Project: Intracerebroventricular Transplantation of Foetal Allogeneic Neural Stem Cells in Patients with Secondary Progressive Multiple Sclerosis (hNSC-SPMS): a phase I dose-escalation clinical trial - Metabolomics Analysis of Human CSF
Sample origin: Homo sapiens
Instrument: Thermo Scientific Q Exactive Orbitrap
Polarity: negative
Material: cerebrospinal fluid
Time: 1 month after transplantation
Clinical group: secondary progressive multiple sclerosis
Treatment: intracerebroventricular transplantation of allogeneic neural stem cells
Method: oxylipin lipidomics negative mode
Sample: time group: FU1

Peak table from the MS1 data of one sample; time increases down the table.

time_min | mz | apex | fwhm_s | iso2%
3.85 | 380.9494 | 3.5e4 | 2 | -
3.85 | 196.0140 | 3.1e4 | 2 | -
3.85 | 375.0352 | 3.0e4 | 2 | -
3.85 | 168.9985 | 2.8e4 | 2 | -
3.85 | 242.0383 | 2.6e4 | 3 | -
3.85 | 400.9449 | 2.5e4 | 3 | -
3.85 | 614.0211 | 2.4e4 | 2 | -
3.85 | 195.0144 | 2.6e5 | 2 | -
3.85 | 168.0188 | 2.3e5 | 2 | -
3.85 | 209.0666 | 1.6e5 | 3 | -
3.85 | 150.9878 | 1.5e5 | 2 | -
3.85 | 275.0366 | 1.5e5 | 3 | -
3.85 | 288.0620 | 1.3e5 | 2 | -
3.85 | 384.9903 | 1.1e5 | 3 | 12
3.85 | 384.9499 | 8.6e4 | 3 | -
3.85 | 137.0264 | 7.2e4 | 3 | -
3.85 | 382.9491 | 7.2e4 | 2 | -
3.85 | 277.0335 | 6.2e4 | 3 | -
3.85 | 285.5684 | 5.7e4 | 2 | -
3.85 | 394.2963 | 5.6e4 | 1 | -
3.85 | 387.9884 | 5.5e4 | 2 | -
3.85 | 353.0407 | 4.9e4 | 2 | -
3.85 | 289.0590 | 4.8e4 | 2 | -
3.85 | 378.9513 | 4.6e4 | 3 | -
3.85 | 495.3000 | 4.5e4 | 2 | -
3.85 | 383.9503 | 4.4e4 | 3 | -
3.85 | 284.5595 | 4.1e4 | 3 | -
3.85 | 211.0460 | 4.1e4 | 3 | -
3.85 | 435.0822 | 3.7e4 | 2 | -
3.85 | 157.1224 | 2.6e4 | 3 | -
3.85 | 475.1978 | 2.6e4 | 2 | -
3.85 | 366.9910 | 2.3e4 | 3 | -
3.85 | 319.0334 | 2.2e4 | 2 | -
3.86 | 333.1382 | 2.9e5 | 2 | 8
3.86 | 624.0496 | 7.1e4 | 3 | 25
3.86 | 323.1842 | 4.1e4 | 3 | -
3.86 | 287.0460 | 3.2e4 | 3 | -
3.86 | 160.9726 | 2.3e4 | 40 | -
3.86 | 269.1762 | 2.2e4 | 22 | -
3.87 | 316.0570 | 2.9e5 | 3 | -
3.87 | 317.0543 | 2.2e5 | 2 | -
3.87 | 267.1240 | 1.7e5 | 2 | -
3.87 | 351.0346 | 1.2e5 | 3 | 38
3.87 | 201.1491 | 5.7e4 | 9 | -
3.87 | 429.9875 | 3.6e4 | 4 | -
3.87 | 439.1530 | 3.5e4 | 16 | -
3.87 | 243.0180 | 3.4e4 | 3 | -
3.87 | 223.1336 | 3.3e4 | 3 | -
3.87 | 405.0896 | 3.1e4 | 2 | -
3.87 | 401.9926 | 2.8e4 | 5 | -
3.87 | 226.9868 | 2.1e4 | 4 | -
3.87 | 444.0399 | 3.7e4 | 4 | -
3.87 | 253.1810 | 2.3e4 | 7 | -
3.87 | 238.6762 | 2.3e4 | 3 | -
3.88 | 447.0644 | 1.7e5 | 6 | -
3.88 | 273.1710 | 4.6e4 | 5 | -
3.88 | 501.0518 | 4.3e4 | 5 | 52
3.88 | 387.2866 | 2.5e5 | 2 | -
3.88 | 241.1444 | 1.1e5 | 4 | -
3.88 | 197.1541 | 3.8e4 | 4 | -
3.88 | 377.2583 | 2.7e4 | 2 | -
3.89 | 375.0246 | 2.7e5 | 4 | -
3.89 | 386.2915 | 3.7e4 | 3 | -
3.90 | 431.1841 | 2.4e5 | 2 | -
3.90 | 357.0141 | 2.3e5 | 3 | 19
3.90 | 285.1344 | 7.7e4 | 3 | -
3.90 | 377.0211 | 5.2e4 | 4 | -
3.90 | 311.0631 | 5.2e4 | 2 | -
3.90 | 411.0012 | 3.8e4 | 3 | -
3.90 | 211.0607 | 8.0e4 | 2 | -
3.91 | 302.0049 | 2.5e5 | 2 | -
3.91 | 481.0879 | 5.5e4 | 2 | -
3.91 | 271.0133 | 2.2e4 | 4 | -
3.92 | 365.0347 | 3.4e5 | 2 | 11
3.92 | 427.0327 | 2.1e5 | 2 | 45
3.92 | 303.0025 | 1.7e5 | 2 | -
3.92 | 437.0616 | 1.2e5 | 2 | 82
3.92 | 368.9933 | 9.6e4 | 2 | -
3.92 | 228.9659 | 7.3e4 | 2 | -
3.92 | 222.6786 | 6.2e4 | 3 | -
3.92 | 429.0477 | 5.6e4 | 3 | -
3.92 | 477.9646 | 5.6e4 | 2 | -
3.92 | 370.3170 | 4.3e4 | 2 | -
3.92 | 211.0459 | 4.2e4 | 3 | -
3.92 | 249.1494 | 3.6e4 | 3 | -
3.92 | 487.9935 | 3.4e4 | 1 | -
3.92 | 343.0528 | 2.6e4 | 5 | -
3.92 | 505.0491 | 2.5e4 | 2 | -
3.92 | 419.0509 | 2.4e4 | 5 | -
3.92 | 291.1096 | 2.1e4 | 2 | -
3.92 | 150.0081 | 1.2e5 | 3 | -
3.92 | 235.0074 | 5.1e4 | 2 | -
3.92 | 168.0226 | 3.5e4 | 3 | -
3.92 | 225.1494 | 3.3e4 | 12 | -
3.92 | 444.9962 | 2.8e4 | 1 | -
3.92 | 452.0725 | 2.8e4 | 2 | -
3.92 | 355.0356 | 2.7e4 | 1 | -
3.93 | 150.9878 | 1.7e5 | 3 | -
3.93 | 479.1084 | 1.2e5 | 2 | -
3.93 | 375.0596 | 1.0e5 | 3 | -
